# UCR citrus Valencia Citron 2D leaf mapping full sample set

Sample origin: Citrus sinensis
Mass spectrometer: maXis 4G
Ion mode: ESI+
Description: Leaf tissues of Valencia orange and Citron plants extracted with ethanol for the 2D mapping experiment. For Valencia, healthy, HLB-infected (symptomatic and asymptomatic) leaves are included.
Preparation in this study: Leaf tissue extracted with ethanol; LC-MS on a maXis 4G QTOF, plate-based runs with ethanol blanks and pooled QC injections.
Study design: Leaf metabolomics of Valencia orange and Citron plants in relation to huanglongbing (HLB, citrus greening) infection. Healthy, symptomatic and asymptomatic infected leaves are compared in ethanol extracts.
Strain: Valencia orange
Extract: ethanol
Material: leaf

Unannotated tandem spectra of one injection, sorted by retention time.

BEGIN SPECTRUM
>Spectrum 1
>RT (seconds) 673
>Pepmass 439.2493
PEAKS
137.126 ... 86
153.027 ... 63
176.874 ... 58
233.192 ... 53
237.075 ... 73
268.835 ... 50
313.905 ... 40
352.678 ... 68
356.064 ... 73
418.255 ... 33
437.177 ... 45
439.248 ... 999
END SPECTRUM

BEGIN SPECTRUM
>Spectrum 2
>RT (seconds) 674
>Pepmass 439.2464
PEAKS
148.117 ... 34
189.154 ... 55
203.064 ... 32
265.046 ... 44
297.102 ... 53
307.157 ... 24
353.175 ... 57
370.173 ... 38
380.726 ... 61
388.829 ... 32
439.246 ... 999
END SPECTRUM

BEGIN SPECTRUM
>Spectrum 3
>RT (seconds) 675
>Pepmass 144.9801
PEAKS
104.044 ... 35
114.955 ... 25
120.911 ... 26
121.964 ... 999
122.954 ... 19
123.961 ... 56
131.961 ... 288
144.979 ... 382
END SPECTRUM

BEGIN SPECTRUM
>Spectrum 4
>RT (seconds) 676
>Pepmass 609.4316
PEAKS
91.052 ... 56
109.092 ... 81
207.020 ... 73
225.057 ... 120
228.138 ... 59
233.118 ... 62
265.124 ... 59
266.993 ... 70
277.151 ... 67
279.877 ... 42
285.007 ... 42
288.013 ... 84
297.165 ... 87
299.060 ... 50
307.176 ... 31
342.996 ... 64
353.187 ... 109
354.193 ... 36
355.035 ... 53
355.064 ... 39
357.060 ... 76
358.931 ... 70
359.027 ... 118
371.104 ... 165
373.096 ... 106
395.739 ... 76
424.215 ... 56
445.118 ... 76
445.161 ... 59
445.750 ... 50
492.817 ... 50
507.375 ... 34
535.266 ... 67
609.427 ... 999
END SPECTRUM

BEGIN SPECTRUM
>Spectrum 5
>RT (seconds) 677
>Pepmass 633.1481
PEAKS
79.053 ... 72
127.013 ... 67
158.989 ... 53
209.001 ... 56
223.069 ... 67
224.061 ... 46
224.996 ... 39
227.028 ... 123
228.041 ... 51
266.997 ... 60
270.979 ... 63
285.006 ... 51
295.921 ... 58
297.085 ... 44
299.060 ... 58
300.071 ... 70
336.265 ... 60
339.280 ... 39
343.387 ... 37
356.070 ... 56
357.062 ... 42
372.103 ... 72
373.101 ... 151
375.065 ... 65
415.731 ... 63
439.202 ... 60
450.966 ... 46
546.124 ... 53
559.405 ... 44
565.250 ... 39
629.445 ... 42
630.270 ... 46
631.284 ... 42
631.328 ... 42
631.449 ... 88
633.148 ... 999
END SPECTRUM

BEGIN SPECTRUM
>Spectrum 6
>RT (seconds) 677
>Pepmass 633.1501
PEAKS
123.080 ... 53
149.042 ... 56
159.115 ... 47
176.104 ... 50
223.059 ... 68
223.098 ... 53
225.041 ... 127
226.041 ... 65
283.052 ... 106
287.001 ... 50
299.069 ... 59
300.061 ... 50
301.059 ... 53
325.990 ... 83
335.247 ... 77
353.204 ... 53
355.073 ... 53
356.057 ... 106
371.101 ... 189
373.107 ... 378
374.104 ... 92
375.103 ... 59
376.082 ... 53
392.235 ... 53
427.019 ... 53
447.011 ... 50
457.733 ... 50
461.992 ... 56
508.433 ... 80
511.374 ... 50
524.197 ... 53
613.454 ... 53
631.128 ... 56
631.248 ... 53
631.452 ... 142
633.149 ... 999
END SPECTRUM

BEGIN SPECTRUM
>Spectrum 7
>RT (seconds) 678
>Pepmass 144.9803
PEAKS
103.050 ... 18
114.955 ... 25
121.964 ... 999
123.962 ... 38
131.961 ... 148
133.959 ... 15
144.982 ... 235
END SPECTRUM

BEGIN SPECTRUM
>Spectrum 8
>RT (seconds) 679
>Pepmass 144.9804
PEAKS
84.958 ... 31
121.964 ... 999
121.988 ... 42
122.963 ... 22
123.874 ... 24
123.963 ... 100
131.960 ... 293
133.962 ... 49
144.981 ... 344
END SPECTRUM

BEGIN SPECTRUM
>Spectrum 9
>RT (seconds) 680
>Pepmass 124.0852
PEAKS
83.059 ... 70
115.972 ... 45
124.085 ... 999
END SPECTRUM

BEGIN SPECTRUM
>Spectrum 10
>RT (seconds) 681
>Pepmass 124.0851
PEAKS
83.060 ... 58
91.000 ... 58
107.941 ... 43
124.086 ... 999
END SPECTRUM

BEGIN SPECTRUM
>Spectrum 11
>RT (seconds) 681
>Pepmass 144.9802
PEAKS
85.042 ... 37
121.965 ... 999
122.968 ... 21
123.964 ... 76
131.959 ... 363
133.958 ... 26
144.979 ... 305
END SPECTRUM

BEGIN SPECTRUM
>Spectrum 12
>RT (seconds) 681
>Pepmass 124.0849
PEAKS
109.049 ... 38
124.085 ... 999
END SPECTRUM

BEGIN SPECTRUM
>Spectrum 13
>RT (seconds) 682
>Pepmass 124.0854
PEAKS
82.937 ... 22
83.061 ... 22
106.062 ... 44
124.085 ... 999
END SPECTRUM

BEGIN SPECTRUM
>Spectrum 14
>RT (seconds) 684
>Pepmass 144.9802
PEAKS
121.964 ... 999
122.080 ... 14
122.971 ... 16
123.962 ... 45
124.049 ... 15
131.960 ... 126
132.964 ... 14
133.964 ... 14
144.980 ... 164
END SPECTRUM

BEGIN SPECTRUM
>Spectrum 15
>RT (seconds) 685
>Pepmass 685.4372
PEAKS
184.886 ... 60
208.897 ... 60
218.012 ... 52
225.035 ... 52
236.058 ... 64
240.973 ... 55
261.221 ... 45
313.272 ... 31
382.828 ... 48
483.803 ... 38
554.339 ... 43
559.453 ... 33
617.513 ... 50
622.398 ... 43
623.276 ... 33
631.500 ... 60
637.748 ... 31
685.442 ... 999
END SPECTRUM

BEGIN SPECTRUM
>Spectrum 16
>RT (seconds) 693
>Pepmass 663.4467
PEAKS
168.095 ... 110
187.100 ... 76
209.059 ... 120
215.017 ... 81
236.058 ... 163
251.043 ... 196
321.252 ... 124
327.075 ... 258
327.100 ... 129
328.085 ... 110
383.157 ... 650
384.136 ... 57
405.221 ... 72
439.179 ... 100
439.208 ... 330
440.203 ... 143
441.207 ... 72
452.554 ... 91
495.268 ... 999
496.271 ... 258
497.275 ... 115
498.267 ... 100
531.244 ... 67
539.365 ... 91
551.319 ... 382
553.341 ... 67
581.014 ... 96
607.306 ... 182
607.390 ... 598
608.384 ... 96
609.399 ... 120
661.463 ... 96
END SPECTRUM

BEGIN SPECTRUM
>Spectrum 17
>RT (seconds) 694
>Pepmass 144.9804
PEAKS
85.039 ... 23
103.039 ... 22
121.965 ... 999
122.969 ... 30
123.966 ... 35
128.069 ... 21
131.961 ... 119
133.961 ... 39
144.980 ... 202
END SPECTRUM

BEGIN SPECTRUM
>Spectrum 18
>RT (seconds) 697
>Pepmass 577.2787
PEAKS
85.096 ... 34
141.166 ... 38
152.151 ... 37
168.032 ... 42
206.057 ... 46
351.170 ... 39
375.157 ... 49
392.194 ... 49
403.189 ... 34
404.192 ... 37
405.197 ... 34
406.221 ... 60
420.231 ... 59
421.237 ... 211
422.248 ... 74
433.200 ... 34
434.208 ... 41
445.201 ... 146
447.179 ... 72
447.204 ... 61
448.198 ... 34
460.232 ... 90
461.196 ... 109
461.219 ... 83
463.190 ... 40
473.198 ... 57
476.211 ... 78
477.227 ... 68
489.211 ... 38
490.229 ... 51
503.243 ... 495
504.245 ... 223
549.285 ... 653
550.301 ... 166
551.250 ... 41
577.283 ... 999
END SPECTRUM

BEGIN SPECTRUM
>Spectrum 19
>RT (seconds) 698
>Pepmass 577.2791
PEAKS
95.085 ... 13
111.115 ... 11
285.136 ... 12
362.142 ... 10
385.900 ... 11
390.182 ... 20
404.205 ... 14
405.206 ... 28
406.205 ... 31
407.213 ... 18
417.188 ... 14
419.142 ... 11
421.233 ... 52
433.202 ... 20
434.214 ... 14
445.198 ... 23
446.207 ... 12
447.212 ... 13
458.169 ... 13
459.184 ... 10
459.209 ... 11
461.198 ... 26
462.194 ... 30
473.191 ... 24
476.224 ... 42
476.275 ... 10
488.225 ... 25
503.245 ... 183
504.247 ... 77
505.251 ... 13
521.253 ... 20
549.284 ... 316
550.285 ... 135
551.295 ... 27
557.602 ... 14
577.279 ... 999
END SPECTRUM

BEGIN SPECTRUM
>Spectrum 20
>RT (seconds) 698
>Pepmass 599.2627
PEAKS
97.069 ... 34
131.008 ... 46
184.886 ... 26
211.027 ... 34
211.089 ... 37
222.877 ... 34
254.107 ... 43
303.947 ... 25
354.233 ... 32
384.960 ... 22
414.106 ... 18
433.234 ... 32
465.864 ... 25
483.178 ... 38
484.185 ... 38
485.189 ... 37
498.206 ... 34
499.242 ... 26
533.891 ... 19
571.265 ... 37
578.279 ... 19
580.426 ... 29
590.347 ... 18
593.468 ... 28
597.267 ... 21
597.399 ... 24
597.451 ... 21
599.262 ... 999
END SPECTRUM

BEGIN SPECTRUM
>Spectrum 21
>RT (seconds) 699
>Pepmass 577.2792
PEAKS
123.074 ... 28
260.176 ... 18
277.151 ... 17
302.151 ... 18
335.137 ... 17
354.952 ... 16
376.163 ... 25
391.187 ... 41
405.204 ... 28
406.216 ... 33
419.186 ... 18
420.215 ... 20
421.235 ... 40
422.229 ... 28
431.241 ... 18
434.250 ... 26
445.197 ... 42
452.219 ... 20
460.217 ... 22
461.215 ... 53
465.232 ... 22
473.193 ... 18
476.222 ... 42
477.218 ... 49
486.211 ... 16
488.218 ... 44
489.243 ... 26
493.275 ... 20
502.246 ... 19
503.243 ... 115
504.241 ... 69
505.253 ... 16
521.277 ... 18
549.284 ... 330
550.290 ... 125
577.279 ... 999
END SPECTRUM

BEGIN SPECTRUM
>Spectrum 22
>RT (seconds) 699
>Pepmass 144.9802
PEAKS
84.937 ... 20
114.955 ... 11
121.964 ... 999
122.968 ... 51
123.961 ... 87
131.961 ... 207
144.980 ... 374
END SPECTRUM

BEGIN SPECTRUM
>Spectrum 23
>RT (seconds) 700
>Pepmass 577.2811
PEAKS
164.058 ... 35
192.105 ... 31
221.070 ... 37
272.196 ... 51
273.264 ... 32
288.156 ... 35
333.133 ... 32
334.248 ... 29
372.714 ... 32
376.167 ... 32
391.177 ... 35
405.213 ... 61
406.143 ... 52
406.216 ... 35
421.250 ... 32
422.239 ... 32
433.204 ... 32
438.190 ... 61
461.188 ... 72
472.200 ... 54
472.408 ... 29
475.208 ... 64
476.222 ... 83
477.218 ... 43
487.253 ... 32
489.211 ... 61
503.245 ... 155
504.244 ... 117
521.267 ... 40
548.563 ... 45
549.288 ... 548
550.290 ... 143
552.290 ... 29
574.537 ... 29
575.540 ... 41
577.281 ... 999
END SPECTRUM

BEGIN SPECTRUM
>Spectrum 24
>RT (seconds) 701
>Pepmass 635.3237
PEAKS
220.111 ... 45
271.124 ... 52
297.882 ... 51
309.152 ... 63
390.173 ... 51
391.190 ... 58
402.182 ... 90
403.188 ... 49
416.170 ... 40
419.225 ... 103
429.201 ... 42
431.177 ... 40
432.190 ... 60
432.220 ... 40
433.201 ... 80
434.245 ... 52
435.264 ... 67
445.207 ... 47
445.249 ... 94
447.219 ... 147
448.230 ... 119
457.257 ... 49
459.216 ... 90
460.226 ... 78
461.225 ... 192
474.228 ... 42
475.231 ... 45
533.262 ... 47
534.266 ... 45
535.281 ... 56
561.289 ... 324
562.297 ... 65
563.305 ... 103
564.302 ... 98
633.471 ... 54
635.323 ... 999
END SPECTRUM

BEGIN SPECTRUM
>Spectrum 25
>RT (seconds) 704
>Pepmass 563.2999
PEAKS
123.076 ... 70
164.049 ... 36
194.974 ... 36
199.138 ... 52
242.848 ... 54
249.135 ... 47
259.103 ... 41
267.163 ... 41
277.177 ... 39
302.786 ... 39
308.304 ... 34
374.154 ... 57
390.177 ... 48
405.197 ... 106
406.204 ... 86
419.229 ... 73
433.195 ... 38
433.247 ... 73
434.221 ... 66
435.255 ... 118
445.232 ... 59
446.205 ... 47
447.215 ... 183
461.229 ... 54
477.084 ... 45
477.231 ... 39
505.260 ... 36
506.250 ... 38
507.278 ... 57
517.282 ... 39
534.265 ... 41
535.297 ... 86
536.264 ... 64
561.445 ... 41
561.538 ... 43
563.299 ... 999
END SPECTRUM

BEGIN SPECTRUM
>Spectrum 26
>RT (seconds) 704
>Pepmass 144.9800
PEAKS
85.037 ... 17
103.956 ... 12
121.964 ... 999
122.966 ... 13
123.962 ... 119
131.959 ... 231
132.965 ... 21
133.958 ... 32
144.981 ... 425
END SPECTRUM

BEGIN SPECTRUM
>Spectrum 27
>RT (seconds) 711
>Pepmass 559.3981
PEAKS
172.001 ... 91
173.983 ... 61
193.160 ... 64
236.092 ... 105
247.126 ... 71
265.036 ... 71
323.094 ... 54
363.847 ... 54
364.928 ... 84
390.182 ... 54
391.060 ... 71
399.155 ... 61
406.200 ... 78
419.204 ... 108
425.725 ... 54
429.184 ... 122
434.205 ... 61
447.220 ... 61
453.731 ... 54
461.238 ... 67
478.238 ... 74
492.255 ... 74
543.026 ... 108
559.394 ... 999
END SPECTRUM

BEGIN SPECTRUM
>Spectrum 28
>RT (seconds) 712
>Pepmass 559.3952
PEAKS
137.066 ... 37
168.032 ... 113
195.967 ... 41
210.086 ... 62
247.130 ... 85
281.180 ... 71
282.174 ... 69
300.803 ... 48
303.141 ... 41
314.271 ... 53
343.020 ... 41
346.978 ... 35
347.838 ... 39
363.157 ... 41
420.223 ... 41
435.253 ... 87
452.049 ... 44
501.334 ... 44
520.397 ... 46
557.003 ... 62
559.392 ... 999
END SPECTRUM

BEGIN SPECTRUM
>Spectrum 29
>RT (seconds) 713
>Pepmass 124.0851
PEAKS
83.056 ... 15
107.059 ... 18
124.086 ... 999
END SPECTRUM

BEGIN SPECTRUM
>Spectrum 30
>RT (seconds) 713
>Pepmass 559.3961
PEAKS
80.947 ... 59
91.050 ... 43
109.097 ... 31
125.044 ... 37
175.107 ... 37
207.136 ... 49
238.093 ... 27
247.117 ... 100
252.880 ... 43
261.112 ... 41
281.268 ... 27
298.882 ... 39
300.190 ... 31
303.157 ... 43
313.273 ... 45
406.177 ... 33
435.265 ... 45
483.769 ... 35
492.838 ... 57
535.771 ... 39
559.398 ... 999
END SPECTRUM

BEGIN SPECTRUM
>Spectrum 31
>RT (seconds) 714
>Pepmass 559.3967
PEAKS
187.145 ... 53
195.958 ... 80
215.121 ... 97
253.108 ... 97
275.908 ... 84
285.798 ... 88
363.798 ... 75
385.729 ... 119
388.962 ... 106
437.221 ... 57
512.842 ... 57
535.314 ... 159
557.367 ... 84
559.397 ... 999
END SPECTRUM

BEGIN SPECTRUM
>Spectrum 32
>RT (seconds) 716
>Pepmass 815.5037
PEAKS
121.885 ... 131
125.093 ... 109
127.141 ... 113
133.099 ... 261
135.116 ... 113
147.114 ... 164
157.098 ... 105
163.072 ... 98
171.110 ... 131
189.162 ... 138
222.137 ... 94
232.234 ... 113
235.127 ... 98
241.191 ... 203
257.252 ... 127
259.204 ... 999
260.208 ... 171
262.221 ... 142
312.069 ... 127
313.280 ... 407
333.247 ... 770
334.251 ... 134
465.246 ... 153
468.219 ... 98
485.225 ... 105
485.759 ... 160
497.422 ... 142
539.286 ... 193
559.257 ... 283
560.296 ... 102
589.479 ... 766
590.483 ... 363
592.535 ... 105
648.391 ... 134
711.562 ... 116
770.489 ... 98
END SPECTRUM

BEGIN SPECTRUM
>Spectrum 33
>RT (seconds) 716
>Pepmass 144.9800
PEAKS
85.038 ... 16
104.040 ... 16
121.927 ... 15
121.964 ... 999
123.964 ... 54
131.961 ... 201
133.960 ... 10
144.981 ... 397
END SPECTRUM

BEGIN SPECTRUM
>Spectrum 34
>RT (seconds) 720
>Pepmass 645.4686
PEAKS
123.048 ... 19
141.074 ... 41
152.961 ... 62
163.109 ... 43
252.921 ... 28
263.957 ... 31
293.125 ... 50
313.272 ... 36
326.168 ... 26
333.210 ... 52
335.205 ... 22
335.231 ... 22
367.246 ... 28
389.232 ... 64
390.231 ... 43
396.024 ... 28
497.812 ... 19
507.341 ... 31
511.370 ... 31
516.536 ... 21
517.385 ... 62
520.395 ... 19
547.380 ... 29
560.392 ... 34
605.486 ... 33
642.343 ... 41
643.213 ... 60
643.459 ... 28
645.467 ... 999
END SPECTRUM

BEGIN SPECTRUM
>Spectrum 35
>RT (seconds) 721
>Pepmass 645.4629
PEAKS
147.115 ... 111
227.024 ... 70
242.000 ... 102
273.886 ... 90
281.271 ... 45
313.281 ... 115
333.209 ... 74
335.206 ... 65
352.217 ... 45
370.939 ... 86
382.746 ... 65
389.237 ... 143
390.230 ... 49
391.247 ... 127
407.233 ... 65
433.830 ... 98
443.081 ... 90
487.020 ... 65
493.810 ... 65
501.347 ... 57
508.365 ... 53
520.425 ... 53
534.420 ... 74
643.413 ... 213
643.555 ... 90
645.461 ... 999
END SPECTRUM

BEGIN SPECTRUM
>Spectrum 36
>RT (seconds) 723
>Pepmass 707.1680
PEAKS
151.016 ... 67
167.061 ... 56
167.082 ... 37
174.968 ... 45
180.142 ... 88
189.013 ... 56
207.028 ... 41
224.062 ... 80
225.046 ... 82
226.038 ... 47
268.973 ... 47
277.101 ... 58
277.210 ... 76
282.021 ... 41
296.881 ... 45
299.023 ... 43
300.058 ... 71
301.070 ... 54
343.027 ... 60
351.803 ... 67
358.069 ... 45
361.023 ... 54
371.105 ... 56
372.116 ... 134
373.098 ... 41
374.069 ... 58
375.098 ... 69
457.234 ... 43
527.025 ... 58
647.517 ... 67
660.464 ... 41
679.482 ... 45
683.403 ... 39
696.111 ... 43
704.524 ... 41
707.167 ... 999
END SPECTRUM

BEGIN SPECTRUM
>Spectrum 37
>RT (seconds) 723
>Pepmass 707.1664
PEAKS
156.993 ... 13
162.050 ... 11
179.955 ... 12
224.067 ... 15
225.039 ... 17
225.071 ... 18
226.065 ... 14
267.011 ... 23
268.981 ... 17
285.008 ... 11
287.020 ... 10
298.071 ... 17
299.067 ... 23
300.065 ... 12
301.059 ... 15
316.098 ... 12
356.075 ... 16
357.030 ... 19
361.033 ... 15
371.092 ... 28
372.107 ... 19
373.096 ... 49
430.076 ... 23
433.097 ... 11
441.294 ... 11
448.118 ... 24
448.855 ... 12
450.103 ... 11
495.304 ... 18
560.358 ... 14
594.361 ... 12
680.655 ... 16
692.526 ... 12
703.549 ... 14
705.478 ... 19
707.167 ... 999
END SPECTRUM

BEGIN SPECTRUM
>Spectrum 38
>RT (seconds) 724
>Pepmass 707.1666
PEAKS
125.973 ... 28
145.028 ... 25
149.048 ... 30
153.051 ... 21
167.036 ... 22
181.077 ... 22
215.993 ... 20
223.057 ... 46
225.039 ... 38
253.108 ... 20
266.991 ... 38
267.997 ... 24
282.049 ... 32
285.001 ... 33
297.076 ... 25
299.063 ... 49
323.176 ... 19
326.007 ... 19
343.101 ... 26
343.164 ... 20
355.066 ... 19
357.063 ... 24
358.068 ... 39
371.102 ... 47
373.092 ... 41
375.115 ... 20
381.010 ... 20
430.082 ... 28
432.087 ... 19
445.128 ... 23
447.121 ... 23
579.555 ... 36
621.954 ... 27
674.410 ... 20
697.039 ... 20
707.164 ... 999
END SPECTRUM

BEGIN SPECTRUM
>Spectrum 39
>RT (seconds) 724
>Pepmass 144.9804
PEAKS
103.955 ... 33
121.965 ... 999
123.961 ... 69
131.960 ... 243
133.958 ... 28
144.980 ... 435
END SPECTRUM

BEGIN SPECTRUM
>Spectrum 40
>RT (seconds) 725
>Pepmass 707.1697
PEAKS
87.976 ... 90
150.047 ... 90
184.894 ... 94
194.994 ... 70
225.041 ... 70
227.042 ... 80
283.065 ... 56
284.969 ... 63
299.920 ... 80
329.987 ... 45
349.281 ... 87
357.063 ... 101
360.992 ... 63
373.094 ... 66
391.653 ... 38
446.109 ... 70
468.922 ... 42
550.724 ... 70
555.814 ... 56
580.010 ... 63
626.660 ... 90
629.336 ... 45
653.343 ... 59
663.007 ... 45
707.168 ... 999
END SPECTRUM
